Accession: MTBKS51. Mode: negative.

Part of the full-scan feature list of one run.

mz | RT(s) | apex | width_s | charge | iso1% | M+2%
101.942 | 20 | 4.1e0 | 5 | - | - | -
150.912 | 21 | 6.8e0 | 4 | - | - | -
180.898 | 22 | 9.1e0 | 4 | - | - | -
164.893 | 22 | 7.1e0 | 9 | - | - | -
151.893 | 22 | 3.0e0 | 3 | - | - | -
262.862 | 23 | 9.7e0 | 4 | - | - | -
128.932 | 23 | 3.0e0 | 5 | - | - | -
207.907 | 23 | 6.1e0 | 3 | - | - | -
134.868 | 23 | 5.1e0 | 4 | - | - | -
148.905 | 23 | 4.1e0 | 4 | - | - | -
161.896 | 24 | 5.1e0 | 6 | - | - | -
112.988 | 24 | 7.1e0 | 3 | - | - | -
101.940 | 24 | 5.1e0 | 4 | - | - | -
217.861 | 25 | 9.1e0 | 6 | - | - | -
134.990 | 25 | 1.6e1 | 8 | - | - | -
159.896 | 26 | 1.3e1 | 3 | - | - | -
156.896 | 26 | 6.1e0 | 3 | - | - | -
190.930 | 26 | 1.3e1 | 8 | - | - | -
178.842 | 26 | 7.1e0 | 8 | - | - | -
116.931 | 27 | 1.9e1 | 16 | - | - | -
183.019 | 27 | 1.5e1 | 7 | - | - | -
180.972 | 27 | 3.0e0 | 6 | - | - | -
136.916 | 28 | 6.5e0 | 4 | - | - | -
125.871 | 28 | 3.0e0 | 2 | - | - | -
102.948 | 28 | 3.0e1 | 5 | - | - | -
210.958 | 29 | 9.1e0 | 5 | - | - | -
336.879 | 29 | 4.1e0 | 4 | - | - | -
159.890 | 29 | 6.1e0 | 8 | - | - | -
172.863 | 29 | 5.1e0 | 6 | - | - | -
160.892 | 30 | 1.1e1 | 3 | - | - | -
164.900 | 31 | 6.1e0 | 3 | - | - | -
101.948 | 31 | 5.1e0 | 4 | - | - | -
125.877 | 32 | 3.0e0 | 5 | - | - | -
206.974 | 32 | 2.2e1 | 9 | - | - | -
178.983 | 33 | 1.5e1 | 5 | - | - | -
262.870 | 33 | 7.1e0 | 5 | - | - | -
159.895 | 34 | 1.1e1 | 5 | - | - | -
150.910 | 35 | 7.1e0 | 3 | - | - | -
174.874 | 35 | 4.1e0 | 6 | - | - | -
134.867 | 35 | 3.0e0 | 5 | - | - | -
190.924 | 36 | 1.5e1 | 6 | - | - | -
101.929 | 36 | 4.1e0 | 4 | - | - | -
132.907 | 36 | 3.0e0 | 5 | - | - | -
101.945 | 36 | 7.1e0 | 5 | - | - | -
164.902 | 37 | 5.1e0 | 4 | - | - | -
395.777 | 37 | 3.0e0 | 5 | - | - | -
102.949 | 38 | 2.7e1 | 5 | - | - | -
173.877 | 38 | 1.7e1 | 3 | - | - | -
162.895 | 38 | 1.3e1 | 4 | - | - | -
165.902 | 38 | 6.1e0 | 5 | - | - | -
178.981 | 39 | 1.2e1 | 4 | - | - | -
134.986 | 40 | 2.0e1 | 3 | - | - | -
892.793 | 43 | 4.6e1 | 4 | - | - | -
460.858 | 43 | 2.4e1 | 4 | - | - | -
728.870 | 43 | 5.9e1 | 3 | - | - | -
420.893 | 43 | 5.0e1 | 3 | - | - | -
102.987 | 43 | 3.9e1 | 2 | - | - | -
891.781 | 43 | 3.3e1 | 3 | - | - | -
978.759 | 43 | 1.6e1 | 3 | - | - | -
874.803 | 44 | 6.0e1 | 2 | - | - | -
777.798 | 44 | 3.7e1 | 3 | - | - | -
792.785 | 44 | 3.5e1 | 3 | - | - | -
276.952 | 44 | 3.5e1 | 3 | - | - | -
442.894 | 44 | 3.2e1 | 2 | - | - | -
118.966 | 44 | 3.1e1 | 4 | - | - | -
787.769 | 44 | 2.1e1 | 3 | - | - | -
574.834 | 44 | 1.8e1 | 3 | - | - | -
200.974 | 44 | 1.8e1 | 3 | - | - | -
115.991 | 45 | 6.1e1 | 5 | - | - | -
206.974 | 46 | 3.9e1 | 3 | - | - | -
769.084 | 52 | 3.1e1 | 2 | - | - | -
124.984 | 52 | 3.1e1 | 5 | - | - | -
154.000 | 52 | 2.8e1 | 5 | - | - | -
367.108 | 53 | 2.9e1 | 2 | - | - | -
176.937 | 53 | 1.1e1 | 4 | - | - | -
368.823 | 53 | 3.8e1 | 4 | - | - | -
352.094 | 53 | 3.2e1 | 3 | - | - | -
542.693 | 53 | 1.6e1 | 4 | - | - | -
341.100 | 53 | 1.5e1 | 3 | - | - | -
187.982 | 53 | 1.3e1 | 3 | - | - | -
339.076 | 54 | 3.6e1 | 3 | - | - | -
357.095 | 54 | 9.1e0 | 2 | - | - | -
740.929 | 54 | 2.9e1 | 3 | - | - | -
117.019 | 55 | 1.8e1 | 2 | - | - | -
836.892 | 55 | 2.6e1 | 3 | - | - | -
576.022 | 56 | 6.0e1 | 3 | - | - | -
333.056 | 56 | 4.9e1 | 7 | - | - | -
477.027 | 57 | 5.2e1 | 4 | - | - | -
568.048 | 57 | 3.5e1 | 5 | - | - | -
558.054 | 57 | 3.2e1 | 3 | - | - | -
662.093 | 57 | 4.7e1 | 3 | - | - | -
798.031 | 57 | 4.1e1 | 4 | - | - | -
763.192 | 58 | 4.5e1 | 4 | - | - | -
461.973 | 58 | 3.9e1 | 5 | - | - | -
865.041 | 58 | 3.1e1 | 4 | - | - | -
560.012 | 58 | 4.9e1 | 3 | - | - | -
612.952 | 59 | 5.1e1 | 4 | - | - | -
779.071 | 59 | 3.7e1 | 3 | - | - | -
135.027 | 59 | 1.6e1 | 4 | - | - | -
113.027 | 59 | 1.8e1 | 4 | - | - | -
268.932 | 60 | 1.7e1 | 3 | - | - | -
795.809 | 60 | 3.9e1 | 4 | - | - | -
194.933 | 60 | 2.5e1 | 3 | - | - | -
149.048 | 60 | 1.4e1 | 4 | - | - | -
549.049 | 61 | 3.2e1 | 6 | - | - | -
440.076 | 61 | 3.2e1 | 4 | - | - | -
224.809 | 61 | 2.7e1 | 4 | - | - | -
748.866 | 61 | 2.5e1 | 4 | - | - | -
270.843 | 61 | 2.0e1 | 5 | - | - | -
103.919 | 61 | 1.1e1 | 8 | - | - | -
209.070 | 61 | 4.9e1 | 8 | - | - | -
560.005 | 61 | 4.4e1 | 4 | - | - | -
368.817 | 61 | 2.8e1 | 4 | - | - | -
716.924 | 61 | 2.2e1 | 4 | - | - | -
142.998 | 62 | 5.2e1 | 4 | - | - | -
617.951 | 62 | 3.9e1 | 8 | - | - | -
797.808 | 62 | 2.4e1 | 4 | - | - | -
168.890 | 62 | 2.1e1 | 8 | - | - | -
176.027 | 62 | 1.9e1 | 4 | - | - | -
950.946 | 62 | 4.6e1 | 6 | - | - | -
818.026 | 62 | 2.1e1 | 8 | - | - | -
145.014 | 62 | 1.6e1 | 4 | - | - | -
503.170 | 62 | 1.4e1 | 5 | - | - | -
248.849 | 63 | 2.7e1 | 5 | - | - | -
601.148 | 63 | 1.8e1 | 4 | - | - | -
663.859 | 63 | 1.3e1 | 5 | - | - | -
507.979 | 63 | 3.0e1 | 8 | - | - | -
322.858 | 63 | 2.8e1 | 7 | - | - | -
612.946 | 63 | 2.8e1 | 3 | - | - | -
492.988 | 63 | 2.1e1 | 3 | - | - | -
248.852 | 64 | 3.3e1 | 14 | - | - | -
323.892 | 64 | 2.4e1 | 10 | - | - | -
112.990 | 64 | 2.0e1 | 7 | - | - | -
270.783 | 64 | 1.1e1 | 5 | - | - | -
538.915 | 64 | 3.1e1 | 13 | - | - | -
101.026 | 64 | 1.3e1 | 6 | - | - | -
659.882 | 65 | 5.2e1 | 5 | - | - | -
535.030 | 65 | 5.1e1 | 9 | - | - | -
574.968 | 65 | 2.2e1 | 7 | - | - | -
618.970 | 65 | 2.0e1 | 11 | - | - | -
359.943 | 65 | 1.3e1 | 5 | - | - | -
134.016 | 65 | 7.1e0 | 5 | - | - | -
399.937 | 65 | 2.2e1 | 5 | - | - | -
597.947 | 65 | 1.6e1 | 4 | - | - | -
417.960 | 66 | 1.7e1 | 4 | - | - | -
209.900 | 66 | 1.4e1 | 5 | - | - | -
607.063 | 66 | 1.2e1 | 4 | - | - | -
777.085 | 67 | 1.7e1 | 4 | - | - | -
674.849 | 67 | 2.3e1 | 8 | - | - | -
494.998 | 67 | 1.0e1 | 5 | - | - | -
323.032 | 68 | 2.8e1 | 9 | - | - | -
401.948 | 68 | 1.6e1 | 3 | - | - | -
1242.046 | 68 | 1.0e1 | 5 | - | - | -
436.035 | 69 | 5.6e1 | 4 | - | - | -
145.017 | 69 | 1.4e1 | 5 | - | - | -
777.072 | 69 | 2.2e1 | 6 | - | - | -
560.012 | 70 | 6.1e1 | 8 | - | - | -
503.159 | 70 | 3.2e1 | 5 | - | - | -
274.996 | 70 | 2.1e1 | 4 | - | - | -
771.023 | 70 | 1.7e1 | 4 | - | - | -
695.923 | 70 | 1.0e1 | 5 | - | - | -
645.895 | 70 | 9.1e0 | 4 | - | - | -
288.071 | 70 | 2.3e1 | 2 | - | - | -
509.981 | 70 | 1.6e1 | 3 | - | - | -
183.016 | 70 | 1.4e1 | 6 | - | - | -
733.071 | 71 | 6.0e1 | 3 | - | - | -
950.962 | 71 | 2.6e1 | 6 | - | - | -
388.509 | 71 | 1.4e1 | 7 | - | - | -
272.088 | 71 | 5.1e1 | 12 | - | - | -
1084.153 | 71 | 3.1e1 | 7 | - | - | -
308.076 | 71 | 2.9e1 | 3 | - | - | -
799.053 | 71 | 1.9e1 | 5 | - | - | -
210.090 | 71 | 1.5e1 | 4 | - | - | -
112.993 | 71 | 1.4e1 | 3 | - | - | -
307.077 | 72 | 3.8e1 | 8 | - | - | -
748.030 | 72 | 2.6e1 | 3 | - | - | -
734.091 | 72 | 1.7e1 | 5 | - | - | -
735.064 | 72 | 1.7e1 | 8 | - | - | -
788.842 | 72 | 1.3e1 | 4 | - | - | -
116.009 | 72 | 1.1e1 | 6 | - | - | -
392.031 | 72 | 4.7e1 | 7 | - | - | -
308.081 | 72 | 2.5e1 | 5 | - | - | -
338.061 | 72 | 1.5e1 | 4 | - | - | -
290.987 | 72 | 1.1e1 | 3 | - | - | -
189.005 | 72 | 9.6e0 | 3 | - | - | -
566.046 | 73 | 3.6e1 | 12 | - | - | -
632.976 | 73 | 2.2e1 | 9 | - | - | -
179.055 | 73 | 1.6e1 | 5 | - | - | -
111.011 | 73 | 1.1e1 | 3 | - | - | -
357.003 | 73 | 7.1e0 | 5 | - | - | -
456.960 | 73 | 2.3e1 | 6 | - | - | -
535.010 | 73 | 2.2e1 | 4 | - | - | -
733.082 | 74 | 5.2e1 | 4 | - | - | -
176.029 | 74 | 3.1e1 | 4 | - | - | -
135.974 | 74 | 1.6e1 | 6 | - | - | -
787.996 | 74 | 1.6e1 | 5 | - | - | -
618.955 | 74 | 1.3e1 | 6 | - | - | -
129.020 | 74 | 1.1e1 | 5 | - | - | -
417.945 | 74 | 3.6e1 | 5 | - | - | -
399.939 | 74 | 3.5e1 | 2 | - | - | -
323.891 | 74 | 3.3e1 | 3 | - | - | -
616.972 | 74 | 2.9e1 | 5 | - | - | -
787.033 | 74 | 2.8e1 | 6 | - | - | -
402.957 | 74 | 2.6e1 | 6 | - | - | -
183.013 | 74 | 1.8e1 | 4 | - | - | -
200.954 | 74 | 8.1e0 | 6 | - | - | -
325.907 | 75 | 3.9e1 | 5 | - | - | -
644.172 | 75 | 2.5e1 | 3 | - | - | -
307.072 | 75 | 2.2e1 | 5 | - | - | -
606.052 | 75 | 2.0e1 | 8 | - | - | -
1085.171 | 75 | 1.1e1 | 4 | - | - | -
389.472 | 75 | 1.7e1 | 5 | - | - | -
341.111 | 76 | 2.5e1 | 8 | - | - | -
620.004 | 76 | 1.5e1 | 6 | - | - | -
452.034 | 76 | 5.4e1 | 4 | - | - | -
186.859 | 77 | 1.1e1 | 6 | - | - | -
183.864 | 77 | 7.7e0 | 4 | - | - | -
152.898 | 77 | 2.9e1 | 20 | - | - | -
274.999 | 77 | 2.0e1 | 6 | - | - | -
952.888 | 77 | 8.1e0 | 5 | - | - | -
507.971 | 78 | 1.2e1 | 4 | - | - | -
781.224 | 78 | 5.3e1 | 3 | - | - | -
163.063 | 78 | 1.6e1 | 5 | - | - | -
297.119 | 79 | 5.1e1 | 3 | - | - | -
525.949 | 79 | 2.2e1 | 3 | - | - | -
820.036 | 79 | 1.2e1 | 5 | - | - | -
376.867 | 79 | 1.2e1 | 6 | - | - | -
101.024 | 79 | 1.2e1 | 2 | - | - | -
194.927 | 79 | 1.0e1 | 4 | - | - | -
359.893 | 79 | 7.8e0 | 4 | - | - | -
344.038 | 79 | 5.5e1 | 4 | - | - | -
1242.061 | 79 | 1.8e1 | 6 | - | - | -
718.036 | 79 | 1.4e1 | 3 | - | - | -
536.928 | 79 | 6.1e0 | 3 | - | - | -
538.914 | 80 | 5.4e1 | 4 | - | - | -
777.076 | 80 | 5.0e1 | 3 | - | - | -
389.858 | 80 | 3.6e1 | 2 | - | - | -
486.943 | 80 | 3.4e1 | 4 | - | - | -
734.074 | 80 | 2.1e1 | 4 | - | - | -
756.002 | 80 | 2.0e1 | 3 | - | - | -
837.932 | 80 | 1.4e1 | 3 | - | - | -
769.035 | 81 | 4.3e1 | 4 | 1 | 44 | 87
247.840 | 81 | 3.0e1 | 8 | - | - | -
789.038 | 81 | 2.4e1 | 4 | - | - | -
1211.989 | 81 | 2.0e1 | 3 | - | - | -
880.173 | 81 | 8.6e0 | 4 | - | - | -
137.010 | 81 | 4.6e1 | 65 | - | - | -
636.859 | 81 | 1.6e1 | 5 | - | - | -
950.938 | 81 | 1.3e1 | 6 | - | - | -
952.945 | 81 | 1.1e1 | 4 | - | - | -
614.991 | 81 | 8.5e0 | 5 | - | - | -
758.000 | 82 | 1.3e1 | 4 | - | - | -
799.998 | 82 | 6.0e1 | 4 | - | - | -
338.080 | 82 | 3.0e1 | 5 | - | - | -
399.996 | 82 | 1.0e1 | 4 | - | - | -
466.049 | 83 | 4.2e1 | 6 | - | - | -
345.917 | 83 | 3.7e1 | 5 | - | - | -
146.034 | 83 | 2.3e1 | 7 | - | - | -
832.998 | 83 | 2.1e1 | 8 | - | - | -
210.011 | 83 | 1.6e1 | 6 | - | - | -
469.991 | 83 | 1.4e1 | 6 | - | - | -
183.018 | 83 | 1.1e1 | 13 | - | - | -
1163.031 | 83 | 8.1e0 | 4 | - | - | -
486.963 | 84 | 3.3e1 | 5 | - | - | -
440.951 | 84 | 3.1e1 | 10 | - | - | -
1244.034 | 84 | 1.0e1 | 5 | - | - | -
799.047 | 85 | 5.0e1 | 6 | - | - | -
227.025 | 85 | 1.5e1 | 4 | - | - | -
1109.049 | 85 | 1.0e1 | 3 | - | - | -
143.045 | 85 | 5.4e1 | 5 | - | - | -
288.069 | 85 | 5.2e1 | 8 | - | - | -
789.024 | 85 | 3.7e1 | 6 | - | - | -
354.986 | 85 | 1.9e1 | 5 | - | - | -
1219.080 | 85 | 1.3e1 | 4 | - | - | -
357.007 | 85 | 1.2e1 | 3 | - | - | -
757.005 | 86 | 4.9e1 | 4 | - | - | -
802.998 | 86 | 2.3e1 | 4 | - | - | -
507.998 | 86 | 1.4e1 | 5 | - | - | -
1212.037 | 86 | 1.4e1 | 7 | - | - | -
384.932 | 86 | 1.3e1 | 5 | - | - | -
359.765 | 86 | 1.1e1 | 4 | - | - | -
788.018 | 86 | 4.5e1 | 10 | - | - | -
764.050 | 86 | 3.5e1 | 3 | - | - | -
554.918 | 86 | 3.0e1 | 6 | - | - | -
1027.139 | 86 | 2.7e1 | 6 | - | - | -
741.012 | 86 | 2.0e1 | 4 | - | - | -
883.963 | 86 | 1.6e1 | 5 | - | - | -
869.966 | 86 | 1.1e1 | 6 | - | - | -
1024.151 | 87 | 5.7e1 | 4 | - | - | -
128.037 | 87 | 5.3e1 | 8 | - | - | -
637.121 | 87 | 3.8e1 | 6 | - | - | -
764.032 | 87 | 2.8e1 | 7 | - | - | -
161.987 | 87 | 1.9e1 | 10 | - | - | -
687.081 | 87 | 1.6e1 | 4 | - | - | -
670.076 | 87 | 1.6e1 | 5 | - | - | -
757.988 | 87 | 1.3e1 | 4 | - | - | -
880.164 | 87 | 6.8e0 | 4 | - | - | -
179.049 | 87 | 3.9e1 | 8 | - | - | -
757.025 | 87 | 2.6e1 | 5 | - | - | -
152.895 | 87 | 2.3e1 | 8 | - | - | -
689.056 | 87 | 2.0e1 | 8 | - | - | -
308.078 | 88 | 5.1e1 | 6 | - | - | -
705.037 | 88 | 4.5e1 | 5 | - | - | -
819.008 | 88 | 4.1e1 | 3 | - | - | -
651.114 | 88 | 3.9e1 | 3 | - | - | -
698.100 | 88 | 2.1e1 | 2 | - | - | -
459.962 | 88 | 1.7e1 | 5 | - | - | -
442.006 | 88 | 1.3e1 | 3 | - | - | -
338.067 | 88 | 4.5e1 | 6 | - | - | -
404.034 | 88 | 2.6e1 | 6 | - | - | -
1223.022 | 88 | 1.2e1 | 3 | - | - | -
718.026 | 89 | 5.2e1 | 3 | - | - | -
1088.175 | 89 | 3.3e1 | 4 | - | - | -
801.996 | 89 | 3.1e1 | 8 | - | - | -
1138.052 | 89 | 1.7e1 | 7 | - | - | -
969.169 | 89 | 4.4e1 | 5 | - | - | -
1024.134 | 89 | 4.0e1 | 5 | - | - | -
554.929 | 89 | 4.0e1 | 3 | - | - | -
751.038 | 89 | 3.2e1 | 4 | - | - | -
736.064 | 89 | 2.6e1 | 2 | - | - | -
848.011 | 89 | 1.9e1 | 4 | - | - | -
458.953 | 90 | 3.0e1 | 3 | - | - | -
195.036 | 90 | 2.8e1 | 20 | - | - | -
393.032 | 90 | 1.6e1 | 3 | - | - | -
1512.195 | 90 | 1.6e1 | 7 | - | - | -
168.895 | 90 | 1.0e1 | 7 | - | - | -
341.109 | 90 | 9.1e0 | 5 | - | - | -
697.127 | 90 | 3.8e1 | 4 | - | - | -
551.009 | 90 | 2.3e1 | 6 | - | - | -
1139.076 | 90 | 1.4e1 | 9 | - | - | -
116.018 | 90 | 8.1e0 | 4 | - | - | -
388.344 | 91 | 4.4e1 | 5 | - | - | -
1221.052 | 91 | 4.2e1 | 5 | - | - | -
388.627 | 91 | 3.4e1 | 6 | - | - | -
638.027 | 91 | 1.8e1 | 4 | - | - | -
620.019 | 91 | 1.7e1 | 11 | - | - | -
930.954 | 91 | 1.6e1 | 5 | - | - | -
1023.107 | 91 | 1.6e1 | 7 | - | - | -
819.028 | 92 | 4.2e1 | 8 | - | - | -
469.997 | 92 | 1.9e1 | 5 | - | - | -
1242.052 | 92 | 1.5e1 | 6 | - | - | -
864.989 | 92 | 1.1e1 | 4 | - | - | -
870.144 | 92 | 9.1e0 | 4 | - | - | -
832.000 | 92 | 5.1e1 | 4 | - | - | -
248.847 | 92 | 3.0e1 | 7 | - | - | -
290.985 | 92 | 3.0e1 | 8 | - | - | -
720.018 | 92 | 2.2e1 | 4 | - | - | -
207.909 | 92 | 1.0e1 | 4 | - | - | -
1222.042 | 93 | 3.8e1 | 8 | - | - | -
899.972 | 93 | 1.2e1 | 4 | - | - | -
479.942 | 93 | 9.3e0 | 7 | - | - | -
440.950 | 93 | 3.0e1 | 5 | - | - | -
388.232 | 93 | 2.8e1 | 5 | - | - | -
632.968 | 94 | 5.5e1 | 5 | - | - | -
928.973 | 94 | 2.9e1 | 5 | - | - | -
227.026 | 94 | 2.7e1 | 6 | - | - | -
430.005 | 94 | 1.9e1 | 5 | - | - | -
191.020 | 94 | 3.8e1 | 5 | - | - | -
1189.021 | 94 | 3.6e1 | 4 | - | - | -
251.906 | 94 | 2.4e1 | 8 | - | - | -
458.965 | 94 | 2.4e1 | 4 | - | - | -
360.938 | 94 | 1.2e1 | 4 | - | - | -
576.861 | 94 | 1.0e1 | 3 | - | - | -
111.010 | 95 | 4.4e1 | 8 | - | - | -
797.973 | 95 | 3.0e1 | 3 | - | - | -
897.938 | 95 | 2.0e1 | 6 | - | - | -
276.992 | 95 | 9.4e0 | 3 | - | - | -
486.951 | 96 | 5.9e1 | 7 | - | - | -
833.011 | 96 | 3.1e1 | 7 | - | - | -
789.030 | 96 | 2.4e1 | 4 | - | - | -
389.599 | 96 | 2.1e1 | 4 | - | - | -
133.052 | 96 | 1.4e1 | 6 | - | - | -
495.941 | 96 | 9.1e0 | 6 | - | - | -
339.907 | 96 | 8.1e0 | 7 | - | - | -
867.944 | 96 | 2.1e1 | 4 | - | - | -
168.892 | 96 | 1.6e1 | 11 | - | - | -
456.944 | 97 | 5.0e1 | 8 | - | - | -
372.046 | 97 | 2.5e1 | 7 | - | - | -
428.946 | 97 | 2.0e1 | 4 | - | - | -
1223.035 | 97 | 1.6e1 | 5 | - | - | -
606.879 | 97 | 1.3e1 | 3 | - | - | -
484.944 | 97 | 7.1e0 | 4 | - | - | -
195.033 | 97 | 3.7e1 | 9 | - | - | -
927.935 | 97 | 2.3e1 | 5 | - | - | -
360.566 | 97 | 1.7e1 | 6 | - | - | -
864.048 | 97 | 1.4e1 | 5 | - | - | -
866.005 | 97 | 8.1e0 | 4 | - | - | -
161.988 | 98 | 3.4e1 | 4 | - | - | -
792.139 | 98 | 1.5e1 | 3 | - | - | -
116.931 | 98 | 1.5e1 | 6 | - | - | -
950.913 | 98 | 1.3e1 | 6 | - | - | -
152.898 | 98 | 3.6e1 | 9 | - | - | -
210.011 | 98 | 2.6e1 | 5 | - | - | -
1196.071 | 98 | 1.4e1 | 5 | - | - | -
389.700 | 99 | 6.2e1 | 3 | - | - | -
869.943 | 99 | 9.1e0 | 4 | - | - | -
430.009 | 99 | 2.3e1 | 3 | - | - | -
227.022 | 99 | 2.3e1 | 3 | - | - | -
241.001 | 99 | 1.6e1 | 5 | - | - | -
248.851 | 100 | 4.6e1 | 4 | - | - | -
